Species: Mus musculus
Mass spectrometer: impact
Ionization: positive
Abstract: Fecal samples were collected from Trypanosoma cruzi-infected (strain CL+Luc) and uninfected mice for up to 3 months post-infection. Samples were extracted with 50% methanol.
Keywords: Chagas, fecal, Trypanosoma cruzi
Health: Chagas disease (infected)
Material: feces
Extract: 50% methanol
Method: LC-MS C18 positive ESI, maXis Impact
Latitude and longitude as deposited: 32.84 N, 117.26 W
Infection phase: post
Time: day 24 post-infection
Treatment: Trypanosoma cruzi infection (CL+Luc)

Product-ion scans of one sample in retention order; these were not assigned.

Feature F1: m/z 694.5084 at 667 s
# intense (> 50 %)
117.0946; 373.2413; 389.2522; 402.2613; 409.2687; 431.2815; 433.2769; 438.2886; 447.2946; 460.3039; 467.3133; 489.3226; 518.3452; 518.8479; 692.4715
# moderate (10–50 %)
175.1391; 186.1244; 233.1782; 313.2007; 375.2353; 380.2482; 380.7520; 431.7888; 460.8036; 489.8252; 491.3173; 496.3268; 505.3354; 525.3528; 547.3700; 549.3645; 554.3726; 621.4169; 668.4621; 692.2151; 692.7228

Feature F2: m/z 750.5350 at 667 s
# intense (> 50 %)
701.4779; 701.8130; 702.1425; 730.8278
# moderate (10–50 %)
117.0946; 132.1058; 233.1802; 388.7458; 389.2495; 446.2851; 453.2976; 467.3093; 482.8203; 496.3273; 504.3277; 505.3329; 518.3405; 562.8720; 686.8106; 687.1389; 702.4849; 707.7312; 729.9830; 731.1632; 731.5012; 737.5040; 746.8391; 747.1957; 747.2499; 747.5103; 748.1887; 748.5422

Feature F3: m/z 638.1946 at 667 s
# intense (> 50 %)
99.0862; 425.2743; 438.2971; 468.8007; 634.4452; 634.9213; 635.4244; 636.4365
# moderate (10–50 %)
117.0964; 424.2740; 468.3039; 496.3383; 519.3418; 635.0752; 635.1588; 636.6464

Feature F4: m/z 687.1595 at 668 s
# intense (> 50 %)
380.2476; 389.2555; 409.2685; 438.2909; 447.2960; 467.3099; 496.3305; 505.3327; 563.3782; 621.4205; 667.7933; 679.4641; 685.4529
# moderate (10–50 %)
117.0955; 175.1363; 186.1283; 409.7704; 438.7925; 467.8168; 525.3525; 554.3730; 667.4564; 680.4702

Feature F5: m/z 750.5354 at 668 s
# intense (> 50 %)
701.4795; 701.8156
# moderate (10–50 %)
115.0799; 157.1261; 175.1364; 389.2497; 395.2498; 417.2694; 433.2807; 438.2898; 446.2829; 447.3009; 453.2972; 460.3109; 475.3086; 482.3170; 504.3242; 504.8277; 505.3360; 511.3367; 562.3680; 563.3732; 621.4145; 679.4581; 686.8077; 687.1382; 702.1510; 702.4850; 730.8406; 731.1652; 731.4951; 747.2545; 747.5097; 747.8399

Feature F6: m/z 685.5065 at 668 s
# intense (> 50 %)
389.2533; 409.2688; 438.2924; 447.2936; 467.3085; 621.4185; 679.4597; 682.1331; 682.2000; 682.4634; 682.7998
# moderate (10–50 %)
117.0948; 175.1355; 186.1272; 313.2026; 351.2256; 371.2421; 380.2502; 380.7519; 448.2968; 467.8134; 496.3318; 505.3362; 525.3507; 563.3772; 667.7914; 680.4603; 681.9543; 682.7057

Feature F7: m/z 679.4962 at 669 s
# intense (> 50 %)
117.0954; 380.2498; 389.2516; 409.2702; 409.7710; 438.2920; 447.2960; 467.3100; 496.3317; 525.3536
# moderate (10–50 %)
157.1073; 175.1366; 186.1274; 233.1792; 273.1900; 313.2022; 331.2139; 351.2252; 371.2418; 380.7462; 408.2590; 429.2779; 438.7928; 439.2942; 448.2991; 467.8126; 496.8331; 505.3360; 525.8599; 553.3726; 554.3733; 563.3774; 612.4171; 621.4215; 677.4576; 677.7082

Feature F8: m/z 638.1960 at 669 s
# intense (> 50 %)
388.2414; 518.8476; 548.3621; 634.4249; 635.3934; 635.4376; 635.9301; 636.4016

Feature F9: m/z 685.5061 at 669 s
# intense (> 50 %)
389.2519; 409.2680; 438.2900; 447.2949; 467.3113; 496.3323; 505.3340; 563.3790; 621.4204; 679.4596; 682.1315; 682.4611
# moderate (10–50 %)
117.0948; 175.1364; 331.2106; 351.2315; 380.2473; 409.7730; 438.7937; 467.8148; 496.8338; 525.3538; 525.8562; 680.4627; 681.9518; 682.1992; 682.8044

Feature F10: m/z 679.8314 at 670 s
# intense (> 50 %)
380.2476; 389.2532; 409.2704; 438.2883; 447.2941; 467.3125; 496.3316
# moderate (10–50 %)
117.0956; 157.1074; 175.1344; 186.1279; 313.2009; 322.2065; 331.2103; 342.2229; 351.2265; 351.7311; 371.2452; 380.7464; 409.7705; 438.7899; 467.8100; 468.3141; 496.8327; 505.3347; 506.3411; 525.3513; 525.8529; 545.3677; 554.3704; 554.8773; 563.3783; 583.8936; 612.4223; 621.4167; 677.4634

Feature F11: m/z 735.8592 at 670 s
# intense (> 50 %)
686.8058; 687.1434; 687.4673; 716.1546; 716.4902; 716.8219
# moderate (10–50 %)
99.0833; 132.1058; 157.1239; 215.1482; 380.2461; 389.2510; 409.2653; 424.2734; 438.2866; 447.2973; 467.3075; 496.3396; 505.3242; 525.3544; 540.3587; 687.8063; 688.1456; 701.4760; 701.8182; 717.1548; 717.4951; 732.1721; 732.8400; 733.1697; 733.5091

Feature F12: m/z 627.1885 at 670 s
# intense (> 50 %)
624.4532; 624.9504
# moderate (10–50 %)
158.9718; 511.3312; 625.4594

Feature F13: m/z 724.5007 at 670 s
# intense (> 50 %)
701.4785; 701.8134; 702.1481
# moderate (10–50 %)
702.4843; 702.8143; 721.1567; 721.4926
# faint (≤ 10 %)
132.1055; 687.1361; 687.4794; 707.7200; 720.8293

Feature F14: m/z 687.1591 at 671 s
# intense (> 50 %)
409.2673; 438.2893; 447.2935; 467.3119; 496.3319; 679.4606; 685.4551
# moderate (10–50 %)
117.0948; 380.2466; 389.2514; 467.8119; 505.3368; 525.3537; 563.3763; 621.4186

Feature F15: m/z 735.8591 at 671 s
# intense (> 50 %)
686.8020; 687.1397; 687.4692
# moderate (10–50 %)
117.0954; 132.1039; 157.1266; 186.1265; 215.1468; 389.2524; 409.2625; 424.2783; 438.2926; 482.3114; 496.3328; 496.8256; 525.3509; 554.3724; 563.3749; 621.4213; 679.4505; 687.8121; 716.1520; 716.4937; 732.1734; 732.8445; 733.1813; 733.4943

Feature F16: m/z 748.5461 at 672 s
# intense (> 50 %)
745.1670; 745.4999; 745.8363
# moderate (10–50 %)
175.1367; 380.2504; 388.2441; 389.2537; 417.2658; 417.7705; 438.2937; 446.2863; 447.2933; 467.3105; 475.3074; 504.3339; 505.3344; 525.3561; 533.3516; 563.3733; 591.3947; 621.4185; 686.7998; 687.1377; 695.4576; 701.4820; 701.8117; 702.1508; 737.5071; 744.8287; 746.1746; 746.5065

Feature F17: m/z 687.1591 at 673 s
# intense (> 50 %)
679.4588; 685.4557
# moderate (10–50 %)
380.2467; 389.2532; 409.2691; 438.2873; 447.2916; 467.3099; 496.3313; 505.3337; 525.3536; 563.3757; 621.4202

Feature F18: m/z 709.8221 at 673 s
# intense (> 50 %)
686.8032; 687.1391; 687.4731
# moderate (10–50 %)
687.8063; 707.7183; 707.9648
# faint (≤ 10 %)
688.1447; 688.4760; 706.4791; 706.8179; 707.4634; 708.2213

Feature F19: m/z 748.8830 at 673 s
# intense (> 50 %)
380.2455; 417.2661; 446.2890; 504.3277; 505.3308; 562.3690; 679.4584; 687.1387; 687.4707; 701.4766; 737.5027; 745.1679; 745.4996; 745.8416
# moderate (10–50 %)
99.0849; 389.2504; 405.2548; 409.2665; 417.7678; 438.2891; 467.3039; 475.8099; 504.8311; 525.3514; 533.3491; 563.3779; 621.4216; 686.8092; 687.8052; 701.8101; 702.4814; 746.1737; 746.4983; 746.7584

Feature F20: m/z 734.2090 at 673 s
# intense (> 50 %)
686.8000; 687.1409; 687.4723; 731.1667
# moderate (10–50 %)
175.1358; 233.1769; 313.2023; 380.2459; 389.2547; 395.2472; 409.2692; 419.2606; 424.2758; 438.2908; 438.7928; 447.2946; 453.2949; 467.3068; 482.3148; 496.3288; 505.3383; 540.3605; 593.3842; 621.4164; 679.4631; 687.8018; 688.1419; 730.8326; 731.4911; 731.8313

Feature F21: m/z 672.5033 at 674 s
# intense (> 50 %)
108.0898; 115.0793; 175.1374; 233.1778; 563.3762; 670.4449; 670.9425
# moderate (10–50 %)
87.0497; 99.0845; 117.0945; 137.1100; 157.1087; 157.1273; 166.1311; 177.1222; 291.2181; 313.2054; 345.2049; 389.2443; 429.2873; 431.2763; 447.2923; 505.3339; 561.3580; 570.3668; 621.4097; 668.7984; 669.1229; 670.6935

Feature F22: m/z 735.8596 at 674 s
# intense (> 50 %)
482.3148; 686.8007; 687.1344; 687.4727
# moderate (10–50 %)
99.0829; 117.0958; 331.2095; 380.2474; 389.2570; 409.2643; 419.2624; 424.2717; 438.2870; 447.2904; 453.2940; 453.7965; 467.3138; 467.8123; 496.3310; 505.3370; 511.3350; 540.3569; 563.3761; 679.4510; 687.8038; 709.4702; 732.9868; 733.4857

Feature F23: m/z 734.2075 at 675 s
# intense (> 50 %)
686.8004; 687.1378; 687.4726
# moderate (10–50 %)
117.0965; 351.2202; 366.2301; 389.2523; 409.2724; 419.2568; 424.2718; 438.2913; 447.2934; 467.3053; 477.3063; 482.3159; 496.3293; 505.3337; 511.3350; 540.3494; 679.4597; 687.7980; 709.4618; 730.8239; 731.1642; 731.4880; 731.8491

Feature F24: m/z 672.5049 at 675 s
# intense (> 50 %)
108.0894; 117.0946; 137.1094; 175.1344; 447.2932; 670.4437; 670.9405
# moderate (10–50 %)
81.0343; 87.0482; 99.0855; 115.0778; 144.0804; 157.1249; 166.1315; 186.1316; 233.1783; 291.2166; 389.2512; 410.2521; 439.2766; 482.3119; 505.3345; 541.3526; 563.3679; 621.4073; 622.4163; 669.4427; 670.6926

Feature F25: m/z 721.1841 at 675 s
# intense (> 50 %)
701.4763; 701.8116; 702.1448
# moderate (10–50 %)
132.1057; 175.1348; 438.2875; 467.3122; 702.4790; 718.4678; 718.7225; 718.9763; 719.2241; 719.4872
# faint (≤ 10 %)
86.1007; 108.0911; 157.1069; 389.2462; 431.2832; 447.2921; 496.8301; 505.3319; 518.8520; 525.3450; 554.8787; 702.8046; 703.2100; 703.4728; 707.7135

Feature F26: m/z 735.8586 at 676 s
# intense (> 50 %)
409.2700; 424.2760; 453.2951; 467.3113; 511.3391; 563.3809; 686.8035; 687.1391; 687.4728; 733.2456; 733.4868
# moderate (10–50 %)
99.0844; 115.0796; 117.0964; 157.1251; 389.2548; 419.2633; 438.2942; 447.2948; 477.3062; 482.3135; 496.3278; 540.3624; 593.3842; 687.8129; 709.4750; 733.7410

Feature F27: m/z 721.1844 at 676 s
# intense (> 50 %)
701.4803; 701.8149; 702.1505
# moderate (10–50 %)
115.0818; 117.0943; 132.1055; 175.1380; 331.2131; 380.2506; 389.2566; 431.2917; 438.2904; 467.3057; 496.3310; 505.3412; 563.3795; 679.4610; 702.4854; 702.8185; 717.5016; 718.4667; 718.7233; 718.9815; 719.2285

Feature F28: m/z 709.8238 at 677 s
# intense (> 50 %)
686.8060; 687.1385; 687.4738
# moderate (10–50 %)
687.8087; 688.1381; 706.1496; 706.4858; 706.8196; 707.1563; 707.4792; 707.7226
# faint (≤ 10 %)
688.4763; 707.9691; 708.2184

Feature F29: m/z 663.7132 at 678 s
# intense (> 50 %)
117.0934; 432.2772; 446.2856; 519.3435; 548.3558; 660.1857; 660.4330; 660.6934; 661.4237; 661.4554
# moderate (10–50 %)
99.0834; 186.1292; 337.2155; 417.7666; 439.2810; 497.3320; 533.3624; 644.4335; 662.1204

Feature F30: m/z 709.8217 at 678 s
# intense (> 50 %)
686.8051; 687.1420; 687.4751; 706.4874; 706.8226
# moderate (10–50 %)
687.8093; 688.1467; 706.1558; 707.1569; 707.4783; 707.7227
# faint (≤ 10 %)
688.4736; 707.8209; 707.9692; 708.2297

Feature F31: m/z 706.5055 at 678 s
# intense (> 50 %)
686.8055; 687.1404
# moderate (10–50 %)
687.4770; 687.8090; 688.1467; 703.2300; 703.4810; 703.7325
# faint (≤ 10 %)
685.9649; 702.8184; 702.9795; 703.1555; 703.9802

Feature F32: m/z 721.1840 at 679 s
# intense (> 50 %)
87.0498; 117.0946; 157.1263; 175.1390; 380.2442; 389.2533; 402.2601; 409.2690; 431.2807; 438.2877; 447.2906; 460.3013; 467.3155; 489.8383; 496.3289; 505.3401; 518.3445; 525.3517; 563.3758; 607.4103; 679.4654; 701.4734; 701.8134; 702.1528; 718.4746; 718.7241; 718.9808

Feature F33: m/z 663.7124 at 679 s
# intense (> 50 %)
454.2863; 519.3367; 562.3665; 570.3741; 591.3914; 620.9022; 644.7121; 644.9445; 660.1950; 660.4246
# moderate (10–50 %)
468.3043; 541.8466; 599.8947; 627.4437; 659.9818; 660.9579; 661.4784

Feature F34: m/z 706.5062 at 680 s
# intense (> 50 %)
686.8063; 687.1388; 687.4729
# moderate (10–50 %)
687.8104; 702.9757; 703.2270; 703.4753; 703.7259; 703.9739
# faint (≤ 10 %)
117.0950; 438.2887; 447.2971; 467.3143; 525.3594; 621.4223; 679.4619; 685.9568; 686.2136; 688.1467; 702.8173; 704.4792

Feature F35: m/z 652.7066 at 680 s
# intense (> 50 %)
649.1797; 649.4381
# moderate (10–50 %)
176.0665; 345.2115; 363.2063; 467.2996; 475.3030; 496.3271; 497.3234; 504.3222; 621.4218; 630.3839; 641.9351; 649.6878; 649.9316; 650.4186

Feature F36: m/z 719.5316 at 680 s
# intense (> 50 %)
489.3220; 716.1539; 716.4932
# moderate (10–50 %)
117.0955; 175.1356; 186.1280; 380.2479; 402.2603; 409.2695; 431.2836; 431.7870; 438.2959; 447.2921; 460.3000; 467.8098; 496.3283; 505.3312; 547.3605; 621.4117; 665.4482; 679.4617; 703.4778; 716.8255; 717.1564; 717.4889

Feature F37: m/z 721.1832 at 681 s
# intense (> 50 %)
380.2453; 409.2701; 431.2789; 433.2800; 438.2926; 447.2957; 460.2983; 467.3120; 489.3221; 496.3333; 554.3724; 563.3763; 621.4198; 665.4411; 679.4587

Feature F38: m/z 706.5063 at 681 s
# intense (> 50 %)
686.8035; 687.1380; 687.4767
# moderate (10–50 %)
409.2690; 447.2915; 687.8110; 702.9739; 703.2261; 703.4776; 703.7258; 703.9772
# faint (≤ 10 %)
233.1765; 380.2475; 438.2838; 438.7879; 467.3124; 496.3311; 505.3401; 563.3714; 621.4179; 679.4549; 685.9557; 688.1427; 704.2372

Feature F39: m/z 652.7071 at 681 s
# intense (> 50 %)
519.8290; 649.1785; 649.4337; 649.6830; 649.7401; 649.9357
# moderate (10–50 %)
395.2544; 461.2855; 541.3546; 555.8605; 577.8933; 584.8908; 648.9351; 650.1706; 650.4294; 650.9073

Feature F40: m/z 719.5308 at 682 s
# intense (> 50 %)
117.0945; 380.2480; 389.2511; 402.2585; 431.2787; 438.2928; 447.2906; 460.3022; 467.3125; 489.3220; 496.3339; 518.3499; 621.4089; 716.4911; 716.8254
# moderate (10–50 %)
175.1369; 431.7807; 433.2786; 438.7864; 439.2920; 460.8029; 547.3616; 563.3814; 607.4033; 665.4497; 679.4564; 717.1579
